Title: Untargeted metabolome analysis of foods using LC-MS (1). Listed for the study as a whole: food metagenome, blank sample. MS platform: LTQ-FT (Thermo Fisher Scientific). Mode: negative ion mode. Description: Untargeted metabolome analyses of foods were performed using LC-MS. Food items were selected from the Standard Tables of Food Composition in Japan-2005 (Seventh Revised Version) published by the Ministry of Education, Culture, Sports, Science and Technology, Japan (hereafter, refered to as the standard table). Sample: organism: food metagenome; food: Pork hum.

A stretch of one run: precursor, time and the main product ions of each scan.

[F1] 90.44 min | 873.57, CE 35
Big peaks, above 50% of base peak at m/z 436.36.

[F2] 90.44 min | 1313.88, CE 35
Big peaks, above 50% of base peak at m/z 1225.77.

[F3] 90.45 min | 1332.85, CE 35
Big peaks, above 50% of base peak at m/z 538.18; 874.32; 1311.80.
Mid-size peaks, 10-50% at m/z 834.62; 895.98.

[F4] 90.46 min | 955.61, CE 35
Big peaks, above 50% of base peak at m/z 436.41; 437.43.
Small peaks, below 10% at m/z 714.74; 858.60; 876.79.

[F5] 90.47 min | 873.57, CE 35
Big peaks, above 50% of base peak at m/z 436.32.
Mid-size peaks, 10-50% at m/z 577.42; 593.44; 793.28.
Small peaks, below 10% at m/z 431.70; 703.61; 712.08; 835.59.

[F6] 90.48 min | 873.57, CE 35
Big peaks, above 50% of base peak at m/z 436.34.

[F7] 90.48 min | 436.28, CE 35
Big peaks, above 50% of base peak at m/z 196.03; 376.31.
Mid-size peaks, 10-50% at m/z 197.09; 198.10; 240.26; 375.34; 377.31.
Small peaks, below 10% at m/z 140.04; 141.01; 153.04; 239.31; 241.35; 394.42.

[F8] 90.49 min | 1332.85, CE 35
Big peaks, above 50% of base peak at m/z 834.64; 1311.80.
Mid-size peaks, 10-50% at m/z 1296.76; 1313.28.

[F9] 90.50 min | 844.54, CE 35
Big peaks, above 50% of base peak at m/z 764.56.
Small peaks, below 10% at m/z 599.39; 630.13; 703.56; 746.91; 757.65; 765.27; 784.01; 788.43; 801.47; 810.66; 811.42.

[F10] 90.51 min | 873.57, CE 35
Big peaks, above 50% of base peak at m/z 436.32.

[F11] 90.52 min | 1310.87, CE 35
Big peaks, above 50% of base peak at m/z 371.83.

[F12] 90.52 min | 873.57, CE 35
Big peaks, above 50% of base peak at m/z 436.35; 437.58.
Mid-size peaks, 10-50% at m/z 438.42; 595.40; 793.62.
Small peaks, below 10% at m/z 575.31; 749.31; 815.44; 816.49.

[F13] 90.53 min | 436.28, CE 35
Big peaks, above 50% of base peak at m/z 195.99; 376.33.
Mid-size peaks, 10-50% at m/z 140.00; 197.00; 198.00; 239.28; 240.29; 377.33.
Small peaks, below 10% at m/z 152.85; 241.34; 375.35; 394.39.

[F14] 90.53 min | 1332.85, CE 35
Big peaks, above 50% of base peak at m/z 1271.91.
Mid-size peaks, 10-50% at m/z 834.56; 895.58; 1311.88.
Small peaks, below 10% at m/z 655.44.

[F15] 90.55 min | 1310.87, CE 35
Big peaks, above 50% of base peak at m/z 941.50.

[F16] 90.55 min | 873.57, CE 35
Big peaks, above 50% of base peak at m/z 436.58; 437.51; 438.26; 815.62.
Mid-size peaks, 10-50% at m/z 377.32; 529.05; 816.95.
Small peaks, below 10% at m/z 349.43; 534.41; 744.34; 776.22; 831.47.

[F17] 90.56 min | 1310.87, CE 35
Big peaks, above 50% of base peak at m/z 1292.47.
Mid-size peaks, 10-50% at m/z 975.64.

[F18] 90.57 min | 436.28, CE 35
Big peaks, above 50% of base peak at m/z 196.00; 376.36.
Mid-size peaks, 10-50% at m/z 139.95; 197.05; 198.07; 240.30; 375.45; 377.36.
Small peaks, below 10% at m/z 152.95; 239.29; 241.31; 394.35.

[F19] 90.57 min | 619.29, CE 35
Big peaks, above 50% of base peak at m/z 315.08.
Mid-size peaks, 10-50% at m/z 223.07; 241.11; 303.35; 304.42; 333.22.
Small peaks, below 10% at m/z 205.12; 242.16; 259.38; 316.06; 439.25; 601.34; 602.37.

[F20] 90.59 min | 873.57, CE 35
Big peaks, above 50% of base peak at m/z 436.99; 815.49.
Mid-size peaks, 10-50% at m/z 295.13; 438.54; 579.55; 791.76; 795.62; 816.42.
Small peaks, below 10% at m/z 282.90; 312.50; 431.29; 477.36; 744.25; 857.94.

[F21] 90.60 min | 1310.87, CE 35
Big peaks, above 50% of base peak at m/z 1280.56.

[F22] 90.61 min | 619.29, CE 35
Big peaks, above 50% of base peak at m/z 303.35; 315.09.
Mid-size peaks, 10-50% at m/z 223.03; 241.06; 333.20; 436.45.
Small peaks, below 10% at m/z 259.20; 439.34; 457.27; 601.41.

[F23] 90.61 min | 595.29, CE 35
Big peaks, above 50% of base peak at m/z 241.06; 315.09.
Mid-size peaks, 10-50% at m/z 223.06; 279.32; 333.25.
Small peaks, below 10% at m/z 170.92; 259.07; 415.22; 495.18; 515.60; 534.71; 550.96; 577.37.

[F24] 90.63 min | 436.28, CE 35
Big peaks, above 50% of base peak at m/z 196.07; 375.31.
Mid-size peaks, 10-50% at m/z 139.92; 239.24.
Small peaks, below 10% at m/z 152.93; 393.29.

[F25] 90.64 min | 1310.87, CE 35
Big peaks, above 50% of base peak at m/z 724.89; 1253.82.
Mid-size peaks, 10-50% at m/z 1268.65.

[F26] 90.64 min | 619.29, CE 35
Big peaks, above 50% of base peak at m/z 315.14.
Mid-size peaks, 10-50% at m/z 223.07; 241.00; 303.36; 333.17; 436.30.
Small peaks, below 10% at m/z 259.16; 439.36; 601.55.

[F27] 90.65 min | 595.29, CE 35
Big peaks, above 50% of base peak at m/z 240.99; 315.05.
Mid-size peaks, 10-50% at m/z 223.05; 279.35; 333.16.
Small peaks, below 10% at m/z 205.04; 366.25; 385.74; 415.22; 503.42; 541.36; 551.32; 578.68.

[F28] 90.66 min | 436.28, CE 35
Big peaks, above 50% of base peak at m/z 195.97; 375.33.
Mid-size peaks, 10-50% at m/z 239.20.
Small peaks, below 10% at m/z 140.05; 393.37.

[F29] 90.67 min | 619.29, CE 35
Big peaks, above 50% of base peak at m/z 303.30; 315.08.
Mid-size peaks, 10-50% at m/z 223.08; 241.01; 333.17.
Small peaks, below 10% at m/z 259.23; 436.36; 439.42; 447.35; 457.16.

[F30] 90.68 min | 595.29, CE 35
Big peaks, above 50% of base peak at m/z 241.12; 279.28; 315.16.
Mid-size peaks, 10-50% at m/z 223.05; 333.20.
Small peaks, below 10% at m/z 259.08; 261.25; 415.55; 438.31; 503.41; 550.49; 551.43; 576.48; 577.30.

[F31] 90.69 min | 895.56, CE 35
Big peaks, above 50% of base peak at m/z 436.36.
Small peaks, below 10% at m/z 375.36; 834.51; 835.45; 836.44.

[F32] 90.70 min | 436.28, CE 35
Big peaks, above 50% of base peak at m/z 195.98; 375.29.
Mid-size peaks, 10-50% at m/z 139.97; 239.24.
Small peaks, below 10% at m/z 152.95; 393.35.

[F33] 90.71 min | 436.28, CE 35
Big peaks, above 50% of base peak at m/z 195.98; 375.28.
Mid-size peaks, 10-50% at m/z 239.27; 376.32.
Small peaks, below 10% at m/z 140.00; 152.94; 197.11; 240.29.

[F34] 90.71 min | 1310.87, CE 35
Big peaks, above 50% of base peak at m/z 883.63; 940.78; 973.87.
Mid-size peaks, 10-50% at m/z 853.87.

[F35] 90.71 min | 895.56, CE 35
Big peaks, above 50% of base peak at m/z 436.38.
Small peaks, below 10% at m/z 375.42; 834.42; 835.42; 836.54.

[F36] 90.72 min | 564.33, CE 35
Big peaks, above 50% of base peak at m/z 504.35.

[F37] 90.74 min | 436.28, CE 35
Big peaks, above 50% of base peak at m/z 196.02; 375.33.
Mid-size peaks, 10-50% at m/z 197.03; 239.30; 376.42.
Small peaks, below 10% at m/z 139.91; 152.80; 240.38; 393.41.

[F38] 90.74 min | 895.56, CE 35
Big peaks, above 50% of base peak at m/z 436.34.
Small peaks, below 10% at m/z 375.49; 834.53; 835.68; 836.59.

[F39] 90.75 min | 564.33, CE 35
Big peaks, above 50% of base peak at m/z 504.37.

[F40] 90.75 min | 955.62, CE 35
Big peaks, above 50% of base peak at m/z 436.35.
Small peaks, below 10% at m/z 857.63; 875.64.

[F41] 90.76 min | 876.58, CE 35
Big peaks, above 50% of base peak at m/z 816.94; 817.55.
Mid-size peaks, 10-50% at m/z 436.34; 693.29; 858.24.
Small peaks, below 10% at m/z 279.13; 437.50; 438.23; 611.56; 737.54; 745.22; 804.04; 805.45; 806.56.

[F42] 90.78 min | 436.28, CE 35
Big peaks, above 50% of base peak at m/z 196.03; 375.31.
Mid-size peaks, 10-50% at m/z 197.10; 239.34; 376.31.
Small peaks, below 10% at m/z 139.97; 152.89; 240.31.

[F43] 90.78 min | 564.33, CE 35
Big peaks, above 50% of base peak at m/z 504.38.

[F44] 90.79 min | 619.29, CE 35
Big peaks, above 50% of base peak at m/z 315.10.
Mid-size peaks, 10-50% at m/z 223.00; 241.08; 303.37; 333.18.
Small peaks, below 10% at m/z 259.18; 304.32; 316.20; 439.45.

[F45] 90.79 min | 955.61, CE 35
Big peaks, above 50% of base peak at m/z 436.41.
Small peaks, below 10% at m/z 496.47; 825.71; 857.38; 875.62.

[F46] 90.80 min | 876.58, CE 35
Big peaks, above 50% of base peak at m/z 817.56.
Mid-size peaks, 10-50% at m/z 745.66; 816.65.
Small peaks, below 10% at m/z 436.39; 458.21; 693.61; 698.38; 707.47; 723.73; 725.47; 737.64; 791.67; 805.57; 830.37; 857.71; 858.71.

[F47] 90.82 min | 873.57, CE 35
Big peaks, above 50% of base peak at m/z 436.43.
Small peaks, below 10% at m/z 431.13; 593.36; 675.71; 813.53.

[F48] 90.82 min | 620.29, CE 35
Big peaks, above 50% of base peak at m/z 303.33; 315.08.
Mid-size peaks, 10-50% at m/z 223.03; 241.06; 304.42; 333.05.
Small peaks, below 10% at m/z 224.10; 241.99; 259.34; 316.13; 439.27.

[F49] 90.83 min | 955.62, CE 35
Big peaks, above 50% of base peak at m/z 436.45.
Small peaks, below 10% at m/z 875.87; 938.64.

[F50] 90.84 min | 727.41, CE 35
Big peaks, above 50% of base peak at m/z 681.25.
Small peaks, below 10% at m/z 311.19; 397.29; 415.29; 431.25; 447.36.

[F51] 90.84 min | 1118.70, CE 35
Big peaks, above 50% of base peak at m/z 690.17; 1074.93.
Mid-size peaks, 10-50% at m/z 436.01; 436.73; 608.72; 822.31; 833.88; 1100.17.

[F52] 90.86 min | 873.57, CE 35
Big peaks, above 50% of base peak at m/z 436.41.
Small peaks, below 10% at m/z 467.16; 593.42; 793.07; 812.69; 813.62; 826.70.

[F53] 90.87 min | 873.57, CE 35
Big peaks, above 50% of base peak at m/z 436.32; 814.71.
Mid-size peaks, 10-50% at m/z 295.31; 296.12; 415.32; 431.30; 437.42; 544.53; 593.45; 694.68; 735.56; 743.62; 794.52; 815.66; 828.09; 838.66; 846.41.
Small peaks, below 10% at m/z 484.29.

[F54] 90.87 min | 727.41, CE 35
Big peaks, above 50% of base peak at m/z 681.27.
Mid-size peaks, 10-50% at m/z 397.15.
Small peaks, below 10% at m/z 279.30; 431.21; 447.39; 463.40; 553.08; 560.07; 689.38; 709.37.

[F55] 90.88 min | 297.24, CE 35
Big peaks, above 50% of base peak at m/z 279.35.
Mid-size peaks, 10-50% at m/z 157.08; 183.07; 253.24.
Small peaks, below 10% at m/z 155.11; 170.94; 185.14; 197.18; 199.22; 227.20; 251.38.

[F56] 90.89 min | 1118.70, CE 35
Big peaks, above 50% of base peak at m/z 790.68; 962.56.

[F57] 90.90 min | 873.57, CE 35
Big peaks, above 50% of base peak at m/z 436.47.
Small peaks, below 10% at m/z 431.27; 496.50; 792.69; 793.42; 800.44; 812.39; 855.42.

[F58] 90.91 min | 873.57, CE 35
Big peaks, above 50% of base peak at m/z 814.53.
Mid-size peaks, 10-50% at m/z 436.39; 437.39.
Small peaks, below 10% at m/z 259.18; 432.38; 516.32; 538.15; 544.04; 550.45; 721.58; 724.36; 730.89; 792.40; 815.29; 815.98; 828.14.

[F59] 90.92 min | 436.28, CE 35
Big peaks, above 50% of base peak at m/z 196.01; 376.32.
Mid-size peaks, 10-50% at m/z 197.01; 239.24; 240.31; 375.47; 377.40.
Small peaks, below 10% at m/z 139.95; 153.03; 198.07; 241.32; 394.40.

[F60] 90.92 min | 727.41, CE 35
Big peaks, above 50% of base peak at m/z 681.40.
Mid-size peaks, 10-50% at m/z 397.22; 680.73.
Small peaks, below 10% at m/z 279.20; 295.42; 311.29; 391.51; 415.07; 431.50; 447.46; 449.40; 456.43; 523.38; 539.39; 554.34; 617.77; 674.34; 709.16.
